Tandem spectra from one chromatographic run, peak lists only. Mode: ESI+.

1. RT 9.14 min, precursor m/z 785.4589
{"mz": [169.0596,184.0717,227.1100,229.1255,493.2722,507.2613,537.3004,588.4589,593.3758,781.5127],
 "intensity": [586,859,555,535,555,545,555,586,545,1000]}

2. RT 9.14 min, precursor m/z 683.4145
{"mz": [107.1100,129.0701,148.1260,255.1877,313.2801,504.3803,508.4334,613.3362,648.5085,650.9181],
 "intensity": [544,544,689,589,555,1000,533,822,600,578]}

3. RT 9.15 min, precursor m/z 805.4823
{"mz": [371.1669,493.2764,552.2885,565.2962,621.3571,717.4180,718.4233,719.4249,787.4919,803.4881],
 "intensity": [177,468,172,447,288,1000,259,236,288,246]}

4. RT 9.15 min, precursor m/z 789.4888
{"mz": [309.2415,430.9146,493.2758,494.2787,537.3021,538.2971,585.4435,787.4891,787.5858,787.6255],
 "intensity": [329,270,1000,329,409,317,389,444,401,297]}

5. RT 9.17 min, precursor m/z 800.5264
{"mz": [185.0384,309.2399,493.2763,565.2973,579.3160,621.3575,675.3998,717.4155,718.4102,787.4935],
 "intensity": [199,418,396,471,229,211,330,1000,260,244]}

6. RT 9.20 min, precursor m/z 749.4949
{"mz": [149.1315,158.9828,226.9496,309.2419,569.4666,587.4644,588.4702,589.4537,695.4998,747.5106],
 "intensity": [149,190,198,181,158,1000,472,153,147,395]}

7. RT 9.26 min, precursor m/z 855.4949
{"mz": [119.0872,533.2294,564.3036,767.4327,768.4351,769.4395,837.4997,851.5636,853.4987,853.5403],
 "intensity": [480,527,485,842,427,562,456,445,1000,532]}

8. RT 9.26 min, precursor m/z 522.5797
{"mz": [105.0682,150.1357,218.1247,247.1479,299.1945,394.7538,460.3410,479.2634,483.3725,519.3815],
 "intensity": [879,776,845,896,879,759,896,1000,759,1000]}

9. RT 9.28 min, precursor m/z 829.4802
{"mz": [297.1842,313.2759,469.3002,507.4000,533.2727,534.2767,579.3101,705.3632,825.4339,827.4848],
 "intensity": [274,461,283,548,1000,292,781,274,306,265]}

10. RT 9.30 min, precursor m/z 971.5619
{"mz": [347.0965,363.0885,533.2249,659.3538,731.3810,841.4880,842.4955,871.4911,883.4994,884.5099],
 "intensity": [485,515,581,525,571,1000,697,515,924,525]}

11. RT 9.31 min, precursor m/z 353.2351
{"mz": [109.0610,113.0266,116.0725,143.1044,165.1235,187.0604,267.1445,320.6900,331.3085,351.1865],
 "intensity": [696,734,684,734,696,746,633,646,1000,684]}

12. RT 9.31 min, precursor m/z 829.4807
{"mz": [269.1715,313.2752,413.2136,507.4044,508.4075,521.3207,533.2704,534.2926,535.2858,651.4506],
 "intensity": [221,1000,380,757,489,240,380,271,279,461]}

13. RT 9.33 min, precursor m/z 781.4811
{"mz": [217.1001,373.1048,495.2898,567.3120,568.3196,609.3590,733.4438,734.4493,763.4984,779.4932],
 "intensity": [180,198,195,366,212,183,307,195,281,1000]}

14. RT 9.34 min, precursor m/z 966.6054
{"mz": [335.2521,347.0913,363.0899,659.3510,731.3854,871.4825,883.5013,884.5093,953.5717,954.5847],
 "intensity": [313,362,320,249,300,309,1000,325,330,231]}

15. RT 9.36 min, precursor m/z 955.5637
{"mz": [357.1918,404.2212,422.1983,595.4182,607.4931,659.3563,744.4344,819.5311,917.4875,951.5559],
 "intensity": [815,786,786,800,1000,886,829,886,872,800]}

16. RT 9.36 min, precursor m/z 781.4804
{"mz": [397.1492,541.2980,587.4621,603.4653,651.3727,693.4075,707.4196,708.4319,763.4916,779.4884],
 "intensity": [169,157,146,151,199,181,223,197,145,1000]}

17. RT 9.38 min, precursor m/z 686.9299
{"mz": [93.0811,115.0778,409.1217,411.0786,675.9581,683.4329,683.9769,684.0644,684.4477,684.5267],
 "intensity": [225,221,386,283,317,1000,366,225,573,233]}

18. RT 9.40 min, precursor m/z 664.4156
{"mz": [173.0840,226.9495,291.1194,527.3463,653.4452,661.4305,661.5034,661.9592,662.2979,662.4579],
 "intensity": [167,244,255,208,208,336,206,1000,194,228]}

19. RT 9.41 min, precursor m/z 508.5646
{"mz": [98.0320,161.1231,218.9756,317.2040,336.1732,364.8116,422.8084,438.2435,440.1537,477.2979],
 "intensity": [742,697,742,742,1000,697,773,758,849,742]}

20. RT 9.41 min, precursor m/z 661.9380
{"mz": [155.0999,177.1144,229.1512,231.1015,295.2358,362.1669,575.2645,639.3834,659.4150,660.4307],
 "intensity": [851,838,1000,743,702,730,851,770,757,973]}

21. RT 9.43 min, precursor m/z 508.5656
{"mz": [165.0979,273.1303,310.1609,365.2594,371.1748,464.3851,465.2432,496.8765,505.1889,506.2989],
 "intensity": [778,1000,815,833,778,778,778,908,870,815]}

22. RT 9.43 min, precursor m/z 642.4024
{"mz": [133.0925,165.0877,249.1167,254.1393,387.1829,554.3071,627.2170,639.4047,639.9370,640.4071],
 "intensity": [272,277,250,255,264,250,299,1000,473,638]}

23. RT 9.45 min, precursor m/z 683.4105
{"mz": [226.9778,401.2309,538.4814,643.9292,650.4484,679.4745,679.5595,681.3345,681.4243,681.4719],
 "intensity": [564,545,572,609,564,627,572,609,1000,981]}

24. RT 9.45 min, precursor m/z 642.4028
{"mz": [50.9523,631.4338,631.9180,632.4752,639.4073,639.5172,639.9433,640.4352,640.5904,640.8350],
 "intensity": [171,296,325,195,1000,223,987,956,262,182]}

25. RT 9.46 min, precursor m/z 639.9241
{"mz": [125.1321,315.1997,323.1031,363.1319,380.2819,386.2312,402.7969,593.3836,631.9197,637.4438],
 "intensity": [562,520,562,635,531,562,593,625,1000,531]}

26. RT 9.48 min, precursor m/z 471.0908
{"mz": [116.0516,128.1458,172.1136,173.1188,209.1138,286.0316,294.0235,296.0391,469.2936,469.3675],
 "intensity": [568,208,1000,264,129,280,131,152,545,292]}

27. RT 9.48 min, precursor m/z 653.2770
{"mz": [422.2478,465.2267,503.2415,523.2914,549.2827,566.2867,576.2589,620.4096,635.2869,636.2828],
 "intensity": [519,550,545,358,1000,849,338,522,376,391]}

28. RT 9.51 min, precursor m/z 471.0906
{"mz": [97.1059,116.0532,172.1155,174.1120,177.1075,229.1447,286.0329,369.2258,468.3692,469.2956],
 "intensity": [183,416,1000,158,190,158,239,197,162,616]}

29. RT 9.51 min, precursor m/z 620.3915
{"mz": [144.0765,178.0676,210.1182,253.1378,276.1481,447.9067,617.4614,617.9246,618.3855,618.4383],
 "intensity": [532,388,299,279,284,289,448,642,358,1000]}

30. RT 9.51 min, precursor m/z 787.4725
{"mz": [205.0710,337.2783,507.2580,509.2686,521.3082,522.3141,535.2922,583.4360,585.4470,751.5512],
 "intensity": [580,531,981,679,673,537,704,636,1000,636]}

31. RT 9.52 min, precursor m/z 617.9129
{"mz": [385.3993,479.2292,609.4211,609.9126,610.4344,613.3290,614.3472,615.2675,615.4524,615.9716],
 "intensity": [651,651,771,1000,807,783,627,723,843,723]}

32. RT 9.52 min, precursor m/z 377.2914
{"mz": [155.0871,222.1049,228.0795,234.1577,326.1696,374.9303,375.1235,375.2238,375.2478,375.2864],
 "intensity": [887,592,620,648,549,620,535,563,605,1000]}

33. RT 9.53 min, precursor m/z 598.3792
{"mz": [177.1156,325.2612,398.9029,580.4017,584.0947,587.4053,595.3808,595.5155,595.9197,596.4052],
 "intensity": [155,173,163,173,181,192,748,210,1000,720]}

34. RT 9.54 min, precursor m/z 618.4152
{"mz": [146.0911,163.1578,261.1577,481.2724,516.7871,530.3297,609.4225,615.4625,615.5391,616.4564],
 "intensity": [335,323,312,323,318,306,447,1000,412,365]}

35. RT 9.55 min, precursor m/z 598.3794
{"mz": [341.3411,362.9324,461.2949,497.3223,587.4095,587.9005,588.4081,595.3813,595.9200,596.4221],
 "intensity": [120,141,118,108,199,205,110,456,1000,611]}

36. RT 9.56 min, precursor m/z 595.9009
{"mz": [147.0865,282.2909,285.2578,377.2221,506.7838,587.4061,587.9009,588.3975,593.2771,593.9324],
 "intensity": [533,571,562,647,581,1000,771,847,980,733]}

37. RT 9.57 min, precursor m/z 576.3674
{"mz": [173.1311,358.2727,395.2256,411.2382,441.3026,544.9768,553.9102,557.7764,565.5255,573.9078],
 "intensity": [373,401,394,430,394,380,401,430,394,1000]}

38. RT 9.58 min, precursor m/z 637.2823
{"mz": [485.2305,503.2440,549.2868,559.2700,560.2754,578.2870,587.2648,588.2658,619.2899,620.2894],
 "intensity": [129,164,144,1000,683,115,413,115,512,217]}

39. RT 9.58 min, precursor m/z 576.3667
{"mz": [175.1428,211.1222,471.3251,537.6007,560.6752,565.3968,565.8904,573.4155,573.8981,574.4075],
 "intensity": [449,473,480,457,488,913,512,559,780,1000]}

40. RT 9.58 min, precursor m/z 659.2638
{"mz": [537.2380,559.2636,599.1786,599.2601,600.2722,627.2489,628.2589,641.2767,657.3686,657.4333],
 "intensity": [804,618,627,686,990,1000,715,794,715,735]}

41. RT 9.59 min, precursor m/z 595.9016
{"mz": [115.0757,133.0871,421.2465,519.7960,553.3012,577.3999,587.3989,593.2796,594.2726,594.3474],
 "intensity": [670,603,1000,648,728,603,955,807,716,739]}

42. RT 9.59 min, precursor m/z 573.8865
{"mz": [133.0894,133.1055,144.0728,150.0360,177.1082,254.1335,358.2838,439.2521,565.3989,565.8979],
 "intensity": [484,467,458,458,717,500,550,533,1000,592]}

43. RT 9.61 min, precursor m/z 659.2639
{"mz": [155.1246,508.1914,583.2698,599.2640,600.2634,627.2631,628.2582,641.2653,657.3682,657.4088],
 "intensity": [291,315,296,737,1000,766,629,850,315,310]}

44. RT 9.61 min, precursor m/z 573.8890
{"mz": [158.9653,210.1182,301.2158,320.1847,380.3105,439.2688,492.3232,565.8981,570.3312,571.4096],
 "intensity": [430,505,449,570,505,580,757,1000,804,440]}

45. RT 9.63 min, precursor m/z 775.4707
{"mz": [285.0917,385.2287,439.2757,535.2812,645.4070,647.3815,687.4127,688.4103,757.4852,758.4875],
 "intensity": [343,343,386,348,348,391,1000,613,435,358]}

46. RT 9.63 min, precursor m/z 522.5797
{"mz": [149.1041,184.8857,268.1091,298.3459,311.2986,313.2787,385.1389,401.3385,405.2632,485.7970],
 "intensity": [864,1000,712,729,797,780,831,780,729,898]}

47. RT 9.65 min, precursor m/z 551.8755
{"mz": [144.0753,166.0946,177.1126,188.1089,254.1422,446.3340,542.8467,543.3785,543.8777,549.3594],
 "intensity": [406,503,965,391,643,426,419,1000,853,406]}

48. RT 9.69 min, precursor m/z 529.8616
{"mz": [129.9922,254.1433,336.7539,395.2271,395.3842,395.7230,521.3694,525.3195,527.2849,527.3959],
 "intensity": [349,621,361,355,391,598,710,379,539,1000]}

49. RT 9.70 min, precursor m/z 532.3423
{"mz": [226.9500,395.2242,395.7196,465.2184,521.3665,521.8734,522.3694,529.3840,529.8804,530.3842],
 "intensity": [258,550,282,416,1000,656,447,299,344,835]}

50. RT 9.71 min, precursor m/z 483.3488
{"mz": [220.1169,271.1940,349.2966,420.2345,441.2862,465.4936,472.2896,480.3073,481.2600,481.3402],
 "intensity": [185,174,174,174,181,185,177,170,1000,170]}

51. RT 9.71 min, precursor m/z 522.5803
{"mz": [107.0875,159.1186,229.1635,247.1424,268.3093,270.3118,336.2646,359.2681,401.3024,520.5852],
 "intensity": [646,646,744,610,708,964,671,585,585,1000]}

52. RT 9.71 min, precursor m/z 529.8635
{"mz": [188.0980,239.1517,299.1679,329.2396,411.2263,465.2017,521.3651,522.3754,527.2974,527.3920],
 "intensity": [887,406,444,526,466,496,940,1000,436,805]}

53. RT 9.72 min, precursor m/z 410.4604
{"mz": [101.0081,131.0836,161.9832,183.0662,187.0078,199.1491,213.0469,362.2013,393.3498,394.3559],
 "intensity": [773,727,697,742,818,757,833,1000,864,742]}

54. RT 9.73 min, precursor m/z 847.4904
{"mz": [343.1008,535.2842,536.2894,607.3104,663.3687,733.4585,759.4297,760.4329,761.4261,845.5057],
 "intensity": [285,377,288,762,331,298,1000,450,447,291]}

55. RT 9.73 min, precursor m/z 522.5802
{"mz": [144.0752,166.0842,173.0787,175.1190,199.1461,309.1984,437.3298,458.3671,519.4005,520.5839],
 "intensity": [684,621,861,621,747,659,773,633,1000,873]}

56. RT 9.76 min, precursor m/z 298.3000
{"mz": [121.0260,181.1564,184.8880,217.8901,229.1059,235.1549,257.2425,280.1947,287.9226,296.1418],
 "intensity": [657,714,600,1000,529,972,529,543,643,829]}

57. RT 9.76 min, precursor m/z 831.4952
{"mz": [535.2910,579.3077,595.3409,623.3430,745.4174,775.5193,813.5187,827.4703,828.5804,829.5016],
 "intensity": [812,688,413,522,558,391,384,391,435,1000]}

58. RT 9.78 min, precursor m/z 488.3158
{"mz": [221.1420,226.9808,351.7100,388.3037,410.4708,452.8566,478.6761,485.2935,485.3470,485.7865],
 "intensity": [333,413,681,348,341,348,341,478,616,1000]}

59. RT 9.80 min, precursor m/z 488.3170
{"mz": [133.0870,380.2829,477.8386,485.1599,485.2891,485.3611,485.7928,485.8552,486.2933,486.3599],
 "intensity": [464,458,542,391,512,855,657,663,783,1000]}

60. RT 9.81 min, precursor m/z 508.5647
{"mz": [115.0713,193.0898,210.0765,227.2089,244.1631,284.3372,481.2794,492.5522,505.3482,506.4650],
 "intensity": [708,724,754,754,861,847,800,1000,954,754]}

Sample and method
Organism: Cyanobacteria
MS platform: maXis
Preparation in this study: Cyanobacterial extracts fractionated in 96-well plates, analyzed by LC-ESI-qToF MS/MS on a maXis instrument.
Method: LC-ESI-qToF MS/MS, maXis
Study: Cyanobacteria
Repository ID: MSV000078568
